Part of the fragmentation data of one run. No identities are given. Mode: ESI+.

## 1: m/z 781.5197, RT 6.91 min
```text
779.5136	100%
781.5206	11%
```

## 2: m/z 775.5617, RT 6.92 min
```text
89.0594	5%
133.0858	8%
177.1116	3%
255.2316	100%
256.2355	19%
757.5320	5%
775.5604	18%
```

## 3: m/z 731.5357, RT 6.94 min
```text
89.0593	6%
133.0856	6%
255.2317	100%
256.2351	17%
257.2372	2%
713.5057	6%
731.5352	17%
```

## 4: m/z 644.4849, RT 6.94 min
```text
89.0593	4%
133.0858	5%
255.2316	100%
256.2346	19%
625.4524	11%
626.4538	4%
642.4790	36%
644.4844	4%
```

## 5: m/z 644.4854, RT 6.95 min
```text
89.0595	4%
133.0856	5%
255.2316	100%
256.2350	18%
625.4520	11%
626.4555	3%
642.4788	38%
644.4868	3%
```

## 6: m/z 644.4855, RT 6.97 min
```text
89.0596	4%
133.0858	5%
255.2319	100%
256.2354	18%
625.4519	11%
626.4562	3%
642.4790	39%
644.4826	3%
```

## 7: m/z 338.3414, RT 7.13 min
```text
83.0868	45%
114.0929	36%
123.1149	32%
142.0761	35%
171.1472	29%
220.8913	42%
226.2144	27%
248.9239	34%
254.2817	24%
268.2607	26%
268.3009	22%
280.3057	33%
303.2308	26%
319.1614	30%
320.2908	24%
321.3075	31%
336.3096	19%
338.3443	100%
```

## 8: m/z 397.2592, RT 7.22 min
```text
89.0604	7%
95.0891	10%
107.0702	5%
108.9108	4%
108.9367	5%
137.1332	5%
159.0761	6%
163.1512	4%
222.1609	6%
230.8452	7%
315.1632	8%
359.2207	4%
380.3289	5%
395.2963	6%
395.3600	5%
397.2565	100%
```

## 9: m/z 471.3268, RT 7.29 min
```text
123.0827	6%
147.1134	5%
164.1525	5%
172.9304	5%
199.1304	5%
231.1779	8%
253.1716	9%
283.2506	7%
297.2435	8%
317.0829	4%
347.2506	4%
354.2677	6%
413.2876	7%
451.2544	7%
468.2659	6%
468.3553	11%
469.2498	5%
469.2910	5%
469.3242	9%
471.3309	100%
```

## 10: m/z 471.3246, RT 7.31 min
```text
95.0878	62%
139.1016	42%
161.0784	44%
165.0902	44%
196.1239	83%
199.1325	38%
201.1638	33%
217.1950	44%
227.1951	100%
249.1799	38%
283.2605	33%
299.2541	56%
349.2559	65%
409.2434	42%
434.2427	50%
439.3565	33%
453.3228	35%
454.3247	46%
465.5545	46%
469.3103	83%
469.3966	44%
```

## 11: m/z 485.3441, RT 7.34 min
```text
109.0998	6%
113.1321	5%
117.0901	6%
123.1172	6%
145.0850	7%
163.1467	7%
210.8875	8%
228.9608	6%
255.1165	7%
309.2174	12%
351.3169	14%
366.2776	5%
367.2072	6%
393.2253	6%
411.2097	6%
411.2891	7%
454.3527	6%
477.3934	14%
483.3802	17%
483.7994	8%
485.3446	100%
```

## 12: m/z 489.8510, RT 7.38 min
```text
85.1015	3%
89.0601	17%
93.0699	2%
95.0865	2%
133.0839	11%
143.1044	4%
166.0874	3%
171.1373	13%
177.1107	7%
202.1057	2%
227.1974	4%
239.2364	4%
240.2428	3%
241.2051	3%
278.1684	2%
283.2631	100%
284.2658	14%
373.2176	2%
377.2126	4%
415.3436	3%
437.3382	3%
488.2992	3%
```

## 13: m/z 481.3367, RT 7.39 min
```text
87.0448	3%
89.0597	24%
102.0659	2%
109.1013	2%
131.0710	3%
133.0853	20%
134.0917	2%
155.0984	3%
177.1101	6%
221.1384	5%
239.2346	3%
243.1557	2%
283.2625	100%
284.2662	29%
285.2688	5%
470.3188	2%
470.8219	2%
478.8364	2%
479.3364	7%
```

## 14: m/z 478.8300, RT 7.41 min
```text
87.0437	3%
89.0585	6%
131.0708	3%
133.0842	11%
177.1114	7%
188.1017	2%
221.1342	3%
239.2384	6%
283.2626	100%
284.2662	19%
```

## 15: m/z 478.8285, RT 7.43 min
```text
89.0592	18%
99.1212	2%
102.0660	2%
109.0991	3%
123.1149	2%
133.0851	10%
134.0861	2%
155.1005	2%
166.0917	3%
177.1111	7%
221.1362	4%
239.2356	6%
283.2632	100%
284.2679	22%
307.2176	2%
329.2361	2%
470.3219	4%
470.8212	3%
```

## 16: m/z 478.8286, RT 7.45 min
```text
85.1014	3%
87.0437	2%
89.0591	15%
90.0641	3%
95.0853	3%
109.1010	2%
133.0853	20%
134.0890	2%
155.0995	3%
177.1073	5%
199.1619	3%
232.1289	3%
239.2369	4%
255.2318	4%
265.1617	3%
283.2635	100%
284.2671	23%
285.2741	3%
353.2316	2%
470.3198	5%
```

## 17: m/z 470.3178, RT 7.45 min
```text
81.0699	4%
85.0996	6%
89.0605	9%
90.0608	4%
95.0843	5%
109.0995	6%
129.9868	4%
133.0848	14%
177.1120	13%
188.0679	4%
221.1444	4%
232.1255	5%
239.2347	7%
283.2645	100%
284.2694	24%
285.2648	6%
307.2245	4%
371.2220	4%
377.2180	8%
410.6575	4%
437.2410	8%
470.3189	12%
```

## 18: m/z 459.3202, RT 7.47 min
```text
80.0536	3%
81.0686	4%
87.0459	6%
89.0636	5%
95.0861	5%
97.1000	5%
99.1097	3%
102.0666	5%
124.0796	3%
133.0854	32%
151.1460	3%
155.0951	3%
166.0966	4%
171.1463	5%
177.1110	17%
194.0980	3%
199.1672	5%
239.2382	4%
283.2624	100%
284.2660	21%
328.3035	3%
456.2670	3%
```

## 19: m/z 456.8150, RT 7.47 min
```text
81.0669	4%
87.0451	4%
89.0579	20%
117.0909	3%
123.1172	4%
133.0868	30%
135.1206	4%
137.1342	3%
147.1198	6%
177.1147	9%
199.1216	5%
205.1523	5%
221.1435	10%
243.1547	4%
283.2617	100%
284.2665	23%
330.1827	4%
381.1198	4%
382.2150	4%
397.2357	5%
440.3539	4%
455.3095	9%
```

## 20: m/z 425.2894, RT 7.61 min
```text
148.1204	6%
165.1565	5%
196.0871	6%
201.1694	6%
207.1386	5%
212.2461	6%
227.1014	4%
233.1852	5%
233.2292	4%
237.1512	4%
283.2615	7%
308.2681	6%
383.2113	3%
395.8401	7%
410.3123	4%
423.3438	4%
425.2834	100%
```

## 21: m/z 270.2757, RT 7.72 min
```text
83.0833	3%
113.1160	2%
138.1340	3%
270.2791	100%
```

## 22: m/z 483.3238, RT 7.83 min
```text
481.3484	100%
483.3299	16%
```

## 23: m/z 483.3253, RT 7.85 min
```text
98.9873	4%
121.1017	2%
135.1173	4%
244.2692	2%
291.2361	2%
302.7124	4%
314.2734	2%
318.2226	2%
403.3531	2%
421.0906	2%
423.2448	2%
433.3589	2%
440.3628	2%
479.0537	2%
481.3495	100%
483.3258	19%
```

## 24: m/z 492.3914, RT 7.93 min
```text
89.0597	14%
95.0864	5%
133.0842	15%
171.1355	14%
177.1138	10%
199.1705	12%
227.1998	6%
297.2768	10%
298.2814	2%
311.2940	100%
312.2969	18%
475.3633	2%
492.3909	6%
```

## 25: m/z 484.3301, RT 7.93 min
```text
87.0437	8%
112.1243	11%
115.1126	10%
117.0933	11%
131.0658	7%
133.0842	17%
165.1647	11%
171.1410	19%
177.1124	10%
188.0992	12%
210.1125	10%
219.2130	10%
227.1956	16%
267.2729	12%
268.2702	11%
291.1584	7%
311.2967	100%
312.2946	49%
444.2701	8%
471.2580	8%
481.3569	12%
481.3956	7%
```

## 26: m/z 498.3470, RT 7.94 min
```text
81.0712	2%
87.0467	4%
89.0589	28%
113.1317	3%
124.0805	3%
131.0715	5%
133.0854	25%
155.1001	4%
177.1103	10%
199.1330	3%
221.1378	6%
227.2024	3%
283.1805	3%
311.2922	100%
312.2972	28%
313.3014	3%
495.3279	27%
495.8312	16%
496.3316	4%
496.3765	3%
496.8331	3%
498.3489	13%
```

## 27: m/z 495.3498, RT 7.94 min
```text
87.0437	3%
89.0591	23%
124.0809	2%
131.0699	2%
133.0849	21%
134.0882	4%
155.0953	4%
171.1372	7%
177.1128	17%
199.1694	4%
221.1373	5%
227.2029	2%
267.2644	4%
311.2945	100%
312.2986	23%
313.3023	4%
```

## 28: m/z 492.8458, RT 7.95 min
```text
89.0589	21%
95.0840	3%
123.1140	2%
133.0856	15%
155.0990	5%
171.1375	8%
177.1118	16%
188.0999	3%
199.1697	8%
221.1350	7%
227.1965	3%
250.1646	3%
265.1624	3%
267.2688	3%
297.2809	5%
311.2545	4%
311.2937	100%
312.2970	32%
313.2974	2%
```

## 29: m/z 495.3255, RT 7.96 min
```text
81.0691	2%
87.0450	5%
89.0592	15%
109.1001	2%
131.0714	2%
133.0852	21%
171.1367	2%
175.1025	2%
177.1114	15%
178.1158	2%
199.1248	2%
221.1364	6%
265.1641	2%
267.2688	4%
268.2710	3%
311.2938	100%
312.2967	25%
313.2971	2%
484.3404	2%
495.3239	92%
```

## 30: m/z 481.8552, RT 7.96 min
```text
85.1004	5%
89.0594	15%
95.0854	4%
111.1166	3%
117.0875	2%
127.1521	4%
133.0822	7%
166.0888	3%
171.1353	2%
177.1116	10%
188.1006	3%
210.1211	3%
221.1353	4%
227.2024	2%
239.1479	2%
249.2555	3%
267.2678	4%
311.2936	100%
312.2965	19%
378.2152	2%
463.3947	7%
464.3927	3%
```

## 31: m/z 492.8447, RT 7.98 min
```text
85.1032	3%
87.0451	3%
89.0595	13%
95.0870	2%
109.1024	2%
133.0854	20%
171.1368	2%
177.1102	9%
199.1224	2%
221.1363	4%
267.2648	3%
297.2806	2%
311.2935	100%
312.2970	19%
313.3073	3%
484.3335	3%
484.8408	3%
485.3274	2%
```

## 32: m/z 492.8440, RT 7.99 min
```text
89.0595	12%
111.1183	4%
123.1154	5%
133.0846	17%
135.1160	3%
175.0938	4%
177.1118	11%
178.1163	2%
227.1957	3%
263.1218	2%
267.2679	2%
297.2795	3%
309.1845	3%
311.2493	3%
311.2943	100%
312.2960	21%
313.3060	3%
351.2082	2%
362.2198	2%
368.9123	2%
430.4041	2%
```

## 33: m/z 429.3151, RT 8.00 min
```text
81.0706	7%
83.0832	10%
87.0424	8%
89.0578	19%
90.0652	7%
122.9558	7%
127.1169	11%
133.0858	35%
137.1398	7%
171.1408	7%
176.9883	8%
177.1108	22%
189.8678	9%
190.1233	9%
213.0029	8%
227.1916	13%
229.2038	7%
267.2170	8%
311.2938	100%
385.2175	8%
426.4787	7%
427.3503	9%
```

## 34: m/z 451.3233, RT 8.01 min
```text
85.1021	6%
89.0581	24%
97.1022	5%
98.9862	6%
116.9947	3%
124.0796	6%
131.0723	4%
133.0665	4%
133.0831	23%
155.1002	8%
177.1135	21%
199.1285	5%
221.1437	6%
265.1682	10%
267.2726	7%
283.2763	4%
311.2173	4%
311.2933	100%
312.2964	23%
313.3065	5%
353.2180	4%
448.7924	5%
```

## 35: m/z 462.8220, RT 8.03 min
```text
81.0714	10%
83.0854	8%
87.0425	7%
89.0542	9%
119.0865	8%
123.0826	7%
123.1120	6%
125.1311	9%
133.0846	7%
207.2085	6%
239.1367	6%
268.2739	18%
283.2636	100%
284.2764	21%
311.2961	82%
312.2984	21%
313.3073	7%
314.2980	7%
320.8923	10%
329.1927	8%
440.8423	10%
460.4436	8%
```

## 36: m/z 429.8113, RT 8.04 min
```text
89.0501	4%
89.0603	4%
95.0874	8%
117.0905	9%
123.1136	4%
131.0733	4%
132.8833	4%
139.9852	4%
153.1732	6%
177.1135	11%
227.1973	7%
249.2560	5%
250.2494	5%
251.1938	4%
265.1676	4%
267.2710	4%
273.1594	4%
296.1794	4%
311.2946	100%
312.2971	24%
318.2792	4%
360.7349	5%
```

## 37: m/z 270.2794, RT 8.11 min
```text
97.1025	6%
270.2784	100%
```

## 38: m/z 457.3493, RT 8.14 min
```text
87.0442	8%
107.0822	10%
109.0910	11%
117.0879	7%
121.0109	10%
155.0173	5%
168.0933	7%
198.9247	10%
228.1809	10%
267.2575	9%
277.2942	8%
306.1516	10%
307.1742	7%
311.2945	100%
312.2989	33%
312.3347	6%
314.2798	6%
387.7389	8%
441.3692	9%
454.2820	8%
455.0722	10%
455.3273	15%
```

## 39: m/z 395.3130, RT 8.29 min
```text
101.0956	6%
161.1299	5%
203.1441	6%
211.1438	5%
227.1369	4%
239.1491	9%
240.0732	5%
294.8823	6%
313.2361	5%
329.2694	4%
335.2679	6%
354.2785	5%
377.3240	4%
393.2054	14%
393.3193	7%
395.3123	100%
```

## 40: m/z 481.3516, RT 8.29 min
```text
266.2725	2%
311.1336	2%
311.2952	100%
312.2954	37%
313.3040	12%
461.3822	15%
462.3940	8%
463.3986	2%
479.3433	5%
481.3535	27%
```

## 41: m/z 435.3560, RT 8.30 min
```text
83.0863	2%
98.9834	44%
151.0954	2%
267.1731	5%
310.9698	2%
311.2941	100%
312.2951	27%
313.2997	5%
417.3586	5%
433.2701	3%
433.3139	4%
```

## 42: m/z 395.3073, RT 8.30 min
```text
267.1078	67%
283.0219	76%
390.1400	47%
393.2107	100%
393.3431	56%
```

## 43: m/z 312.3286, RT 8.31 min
```text
81.0704	68%
85.1006	55%
97.1053	74%
107.0835	42%
117.0713	79%
131.0827	68%
147.1148	84%
161.0939	53%
187.1479	100%
210.1185	61%
213.2201	92%
223.1996	58%
228.1995	53%
239.1466	68%
256.2595	58%
268.2551	71%
270.2798	95%
271.2817	97%
310.3142	63%
```

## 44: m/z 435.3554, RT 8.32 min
```text
87.0420	3%
98.9839	100%
116.9946	5%
135.0816	3%
165.1613	3%
198.9906	4%
199.1588	4%
200.9915	3%
215.0074	3%
223.0714	4%
249.0840	4%
253.0891	4%
267.0964	3%
267.1614	4%
278.1619	3%
289.9703	3%
311.2940	58%
312.2981	8%
349.2092	4%
418.3666	7%
421.3936	3%
433.2767	3%
```

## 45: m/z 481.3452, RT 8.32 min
```text
81.0638	6%
89.0563	9%
97.0976	7%
125.0028	9%
149.0929	10%
235.1147	5%
265.0562	4%
268.7261	9%
311.2911	20%
312.2999	7%
334.8645	8%
351.1814	7%
411.8232	4%
427.8609	4%
434.3366	10%
437.2423	6%
461.3804	5%
462.4697	4%
465.3521	5%
465.4419	5%
479.3332	36%
481.3485	100%
```

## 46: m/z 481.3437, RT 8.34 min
```text
87.0415	7%
89.0602	6%
133.0850	6%
139.1460	5%
149.1303	6%
155.0119	5%
219.0337	5%
227.2062	9%
282.2799	5%
283.2595	28%
284.2661	11%
291.2260	5%
310.3192	9%
311.2958	16%
312.2928	6%
339.2858	6%
419.3013	6%
463.2652	7%
475.3561	10%
478.4173	12%
479.3327	12%
481.3494	100%
```

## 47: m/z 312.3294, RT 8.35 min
```text
103.0374	10%
131.0800	6%
183.0544	6%
211.1633	9%
223.0666	8%
225.9846	6%
272.2938	8%
294.2679	10%
310.3069	40%
312.3255	100%
```

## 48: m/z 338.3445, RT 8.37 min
```text
86.0586	8%
97.1004	13%
110.0955	7%
111.1152	7%
128.1147	10%
149.1313	10%
149.9816	5%
156.1404	8%
167.1402	8%
168.0817	8%
191.1267	5%
206.1966	16%
212.1520	6%
212.1880	6%
213.2265	6%
223.2094	6%
254.2459	15%
268.2996	7%
269.2989	6%
321.3055	17%
323.1670	6%
338.3417	100%
```

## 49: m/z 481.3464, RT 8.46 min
```text
118.0913	3%
145.0977	4%
163.1048	4%
200.1693	5%
209.1034	4%
217.2014	4%
257.0446	4%
311.2886	4%
312.2838	4%
328.2708	6%
364.3268	6%
408.7155	6%
419.3088	3%
421.3284	4%
460.7304	5%
461.3796	5%
462.3783	3%
465.3771	3%
473.2708	5%
479.2425	11%
479.5301	3%
481.3510	100%
```

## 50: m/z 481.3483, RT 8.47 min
```text
85.1019	7%
86.0629	9%
101.0592	7%
137.0694	8%
141.0880	7%
144.9565	9%
163.1000	7%
175.1444	7%
192.1046	9%
258.9293	7%
282.2750	7%
284.2654	6%
312.1549	11%
313.2763	5%
339.3240	7%
383.3519	6%
389.8254	8%
425.7581	6%
440.0099	9%
464.5182	7%
481.3496	100%
```

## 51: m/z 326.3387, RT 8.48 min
```text
85.1021	6%
173.1333	4%
182.0854	6%
210.1226	4%
215.1752	5%
229.1895	5%
263.8983	3%
267.2826	3%
268.1762	3%
284.2953	100%
285.2968	45%
287.2991	4%
297.2624	7%
312.0146	5%
324.3185	8%
326.3406	75%
```

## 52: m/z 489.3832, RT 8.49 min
```text
89.0597	5%
133.0858	9%
137.1288	4%
151.1533	5%
161.0654	6%
186.1543	7%
311.2939	100%
312.2974	18%
313.2905	8%
320.9813	5%
321.6724	4%
325.3122	6%
339.3189	6%
351.3312	6%
361.1875	4%
407.3140	4%
416.3384	4%
469.4378	4%
469.6752	5%
475.4044	4%
487.3055	8%
487.3626	4%
```

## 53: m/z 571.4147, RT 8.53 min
```text
81.0305	21%
99.0814	7%
115.1115	28%
117.0888	13%
119.0846	8%
135.1050	7%
151.1172	7%
155.0816	7%
173.1523	10%
175.1372	14%
182.1064	8%
214.1607	7%
227.1969	10%
231.1945	10%
243.1649	9%
283.2960	8%
315.2546	7%
387.2747	7%
451.2174	7%
569.2969	9%
569.4012	100%
571.4171	43%
```

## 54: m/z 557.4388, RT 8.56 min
```text
115.0756	2%
115.1091	3%
117.0885	7%
133.0885	2%
139.1143	2%
173.1493	5%
203.1327	2%
233.1796	2%
245.2204	2%
283.2859	2%
311.2969	6%
321.2719	2%
377.2336	2%
465.3395	2%
554.4026	2%
554.4316	2%
555.3859	79%
557.4399	100%
```

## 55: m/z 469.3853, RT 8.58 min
```text
98.9856	2%
155.1403	2%
155.9936	1%
196.1273	1%
205.0912	2%
208.1049	1%
225.1906	1%
245.2263	1%
283.1748	1%
311.2950	2%
361.3235	1%
370.7502	1%
407.2405	2%
430.3106	1%
449.4113	2%
466.3945	1%
466.5258	2%
467.2462	2%
467.3329	32%
467.4011	3%
467.5263	2%
469.3881	100%
```

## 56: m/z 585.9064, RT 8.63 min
```text
81.0703	5%
83.0840	4%
89.0566	4%
95.0862	3%
99.0792	3%
177.1139	5%
227.1990	100%
228.2043	14%
229.1445	3%
236.1694	3%
255.2354	4%
257.1770	3%
271.2293	7%
335.8526	3%
345.3499	6%
475.9891	4%
526.4028	5%
582.9120	10%
583.3448	5%
583.3998	9%
583.9246	4%
585.9149	7%
```

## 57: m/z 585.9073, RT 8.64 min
```text
95.0852	3%
117.0937	4%
128.0752	4%
133.0872	6%
177.1173	8%
183.1746	5%
191.8036	3%
196.1315	3%
199.1318	5%
199.1690	11%
207.2135	3%
227.1997	100%
228.2026	22%
255.2293	7%
283.2590	4%
308.7088	3%
310.2796	4%
344.3283	3%
583.3766	8%
583.4240	9%
583.9340	7%
585.9075	21%
```

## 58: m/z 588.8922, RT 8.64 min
```text
89.0619	6%
95.0729	3%
115.1100	4%
117.0848	4%
175.1292	4%
189.1340	4%
199.1366	4%
199.1689	7%
227.1998	100%
228.2031	15%
244.1574	4%
255.2303	15%
279.1853	4%
311.2959	8%
312.2948	3%
323.2153	3%
389.3490	4%
585.4346	22%
585.9121	16%
586.4260	19%
586.9200	12%
588.8862	31%
```

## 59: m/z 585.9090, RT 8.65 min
```text
89.0553	3%
127.1554	3%
133.0865	10%
139.0716	3%
171.1397	5%
199.1684	8%
215.1328	4%
225.1862	3%
227.2012	100%
228.2056	20%
255.2320	6%
256.2319	5%
309.2755	6%
310.2993	4%
311.3015	3%
465.4112	4%
475.4522	3%
582.4030	3%
583.3704	3%
583.4388	4%
583.9270	3%
585.9090	18%
```

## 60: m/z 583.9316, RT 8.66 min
```text
131.0851	3%
155.1086	4%
183.1873	6%
199.1704	9%
210.9168	3%
227.2003	100%
228.2029	9%
245.9362	4%
255.2331	6%
271.2198	3%
273.2025	3%
283.2649	5%
311.2915	3%
345.3579	5%
373.2568	3%
389.7719	3%
443.2929	3%
444.3835	3%
463.3630	4%
581.3972	4%
582.3775	4%
583.9313	6%
```

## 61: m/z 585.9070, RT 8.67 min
```text
81.0702	4%
121.1025	2%
175.1333	4%
183.1745	2%
190.1416	2%
199.1678	8%
210.9088	2%
227.2011	100%
228.2034	15%
233.1755	3%
255.2272	5%
274.6976	3%
283.2628	3%
290.0772	2%
301.3022	2%
309.2800	7%
321.2346	2%
345.3462	3%
377.2155	3%
583.4293	8%
583.9308	6%
585.9058	24%
```

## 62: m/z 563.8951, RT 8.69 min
```text
129.0759	4%
131.0677	7%
133.0863	8%
175.0961	4%
227.2003	100%
228.2017	25%
255.2354	14%
279.1873	9%
282.2778	6%
283.2618	5%
300.3165	4%
310.3098	14%
311.2924	36%
312.2985	15%
323.2076	4%
323.7141	5%
401.2336	4%
460.8133	5%
515.3000	4%
561.3177	21%
561.3972	4%
563.8879	18%
```

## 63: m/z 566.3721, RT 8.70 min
```text
106.0738	3%
131.0686	3%
133.0857	3%
158.1171	3%
175.0971	3%
178.1197	3%
199.1676	3%
227.1990	88%
228.2021	12%
281.2751	3%
282.2824	8%
283.2795	6%
310.3056	3%
311.2948	38%
312.3019	8%
352.3126	3%
541.3668	3%
563.3650	4%
563.8941	10%
564.3909	9%
564.4631	6%
566.3724	100%
```

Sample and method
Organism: Homo sapiens
Instrument: maXis impact HD
Run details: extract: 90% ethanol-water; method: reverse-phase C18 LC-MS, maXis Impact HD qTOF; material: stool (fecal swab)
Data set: American Gut Phase 1 - Metabolomics
